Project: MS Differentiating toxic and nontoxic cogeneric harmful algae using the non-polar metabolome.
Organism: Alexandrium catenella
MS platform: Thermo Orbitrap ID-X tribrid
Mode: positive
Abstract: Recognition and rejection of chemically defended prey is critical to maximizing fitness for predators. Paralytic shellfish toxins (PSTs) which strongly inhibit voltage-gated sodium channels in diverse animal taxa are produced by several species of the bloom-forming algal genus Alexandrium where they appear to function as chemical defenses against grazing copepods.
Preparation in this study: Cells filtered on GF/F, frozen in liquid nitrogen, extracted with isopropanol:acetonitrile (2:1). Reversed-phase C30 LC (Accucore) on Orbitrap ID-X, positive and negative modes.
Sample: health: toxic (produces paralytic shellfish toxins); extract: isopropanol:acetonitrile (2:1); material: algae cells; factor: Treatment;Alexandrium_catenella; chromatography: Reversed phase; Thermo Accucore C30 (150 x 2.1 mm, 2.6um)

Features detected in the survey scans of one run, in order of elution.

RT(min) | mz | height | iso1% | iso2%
5.26 | 629.454 | 5.2e5 | - | -
5.26 | 1094.802 | 4.6e5 | 89 | 35
5.26 | 537.535 | 2.9e6 | 38 | 10
5.26 | 573.488 | 2.5e6 | 31 | -
5.26 | 636.556 | 2.0e6 | 38 | -
5.26 | 794.591 | 1.9e6 | 46 | 12
5.26 | 638.656 | 1.7e6 | 53 | -
5.26 | 1010.708 | 1.2e6 | 80 | 27
5.26 | 681.468 | 5.4e5 | - | -
5.26 | 335.258 | 5.3e5 | 30 | -
5.27 | 1203.971 | 4.4e6 | 75 | 29
5.27 | 591.498 | 2.5e6 | 46 | 10
5.27 | 1056.807 | 1.6e6 | 63 | 19
5.27 | 522.597 | 7.9e5 | - | -
5.27 | 313.274 | 7.3e5 | - | -
5.27 | 578.514 | 4.4e5 | - | -
5.27 | 173.449 | 4.3e5 | - | -
5.27 | 630.458 | 3.8e5 | - | -
5.28 | 720.590 | 2.2e6 | 51 | 13
5.28 | 864.635 | 9.5e5 | 63 | 23
5.29 | 799.605 | 1.4e6 | 57 | -
5.29 | 949.569 | 5.1e5 | 81 | -
5.30 | 912.538 | 3.2e6 | 36 | 8
5.30 | 1815.211 | 1.8e6 | 106 | 92
5.30 | 1500.029 | 5.8e5 | 136 | 100
5.30 | 173.448 | 5.5e5 | - | -
5.30 | 1837.194 | 5.1e5 | 170 | 104
5.31 | 908.530 | 4.4e6 | - | -
5.31 | 931.519 | 4.3e6 | 63 | 19
5.31 | 1010.658 | 3.3e6 | 84 | 28
5.31 | 1522.011 | 2.1e6 | 112 | 62
5.31 | 1088.833 | 1.9e6 | 64 | 28
5.31 | 532.439 | 1.3e6 | 31 | -
5.31 | 954.595 | 1.2e6 | 68 | 17
5.31 | 999.644 | 6.0e5 | 44 | -
5.31 | 515.413 | 5.6e5 | 50 | -
5.31 | 1545.087 | 4.8e5 | 145 | 83
5.31 | 537.395 | 4.1e5 | 28 | -
5.32 | 1818.067 | 1.0e6 | 145 | -
5.32 | 894.529 | 7.4e5 | 28 | -
5.33 | 634.541 | 3.7e6 | 44 | 9
5.33 | 560.471 | 9.0e5 | 46 | -
5.34 | 639.496 | 6.3e5 | 41 | 19
5.34 | 1114.849 | 4.7e5 | 86 | 28
5.34 | 982.627 | 3.8e5 | - | -
5.36 | 1572.026 | 4.5e5 | 109 | 66
5.37 | 952.724 | 7.2e5 | 57 | 32
5.37 | 564.535 | 4.4e5 | 41 | -
5.38 | 623.503 | 6.8e5 | - | -
5.38 | 929.648 | 5.5e5 | 63 | 21
5.39 | 924.693 | 9.8e5 | 55 | 8
5.39 | 526.519 | 9.8e5 | 35 | -
5.39 | 756.635 | 9.7e5 | 43 | -
5.39 | 714.521 | 6.8e5 | 48 | 13
5.39 | 748.594 | 6.3e5 | 39 | 14
5.39 | 994.771 | 5.7e5 | - | -
5.39 | 685.551 | 4.8e5 | 56 | -
5.39 | 896.697 | 4.0e5 | 71 | -
5.39 | 731.484 | 3.8e5 | 50 | -
5.40 | 856.666 | 4.4e6 | 58 | 17
5.40 | 1304.003 | 2.6e6 | 97 | 46
5.40 | 623.503 | 1.2e6 | 50 | 9
5.40 | 679.470 | 6.3e5 | 55 | 16
5.40 | 949.674 | 4.1e5 | - | -
5.41 | 1026.653 | 2.8e6 | 79 | 24
5.41 | 924.525 | 2.5e6 | - | -
5.41 | 641.514 | 2.3e6 | 46 | 11
5.41 | 313.274 | 1.6e6 | 26 | -
5.41 | 921.538 | 5.7e5 | 64 | 26
5.41 | 970.590 | 4.9e5 | 83 | -
5.41 | 866.651 | 4.1e5 | 58 | -
5.41 | 882.546 | 3.9e5 | - | -
5.42 | 1012.637 | 4.3e6 | 76 | 24
5.42 | 928.533 | 3.2e6 | 38 | 11
5.42 | 907.522 | 3.1e6 | - | -
5.42 | 947.514 | 1.6e6 | 69 | 24
5.42 | 1850.057 | 9.3e5 | 160 | -
5.42 | 1566.039 | 9.0e5 | 126 | 71
5.42 | 992.697 | 5.6e5 | 77 | -
5.42 | 1588.021 | 5.1e5 | 143 | 90
5.43 | 800.625 | 2.7e6 | 45 | 21
5.43 | 848.640 | 5.4e5 | 58 | -
5.44 | 868.535 | 2.3e6 | 74 | -
5.45 | 779.565 | 3.5e6 | 48 | 14
5.45 | 1330.018 | 2.1e6 | 82 | 39
5.45 | 939.548 | 1.3e6 | 72 | -
5.45 | 1592.055 | 5.6e5 | 138 | 92
5.45 | 173.448 | 4.7e5 | - | -
5.46 | 339.289 | 1.2e6 | 27 | -
5.46 | 649.519 | 8.2e5 | 49 | -
5.46 | 948.671 | 5.8e5 | - | -
5.46 | 846.624 | 5.7e5 | 72 | -
5.47 | 452.483 | 4.3e6 | 34 | 7
5.47 | 667.530 | 1.9e6 | 42 | 14
5.47 | 870.545 | 1.1e6 | 15 | -
5.47 | 1070.823 | 1.0e6 | 73 | 34
5.47 | 711.567 | 7.0e5 | 38 | -
5.47 | 923.553 | 6.2e5 | 70 | -
5.47 | 942.739 | 5.2e5 | 56 | -
5.47 | 916.703 | 4.1e5 | 68 | -
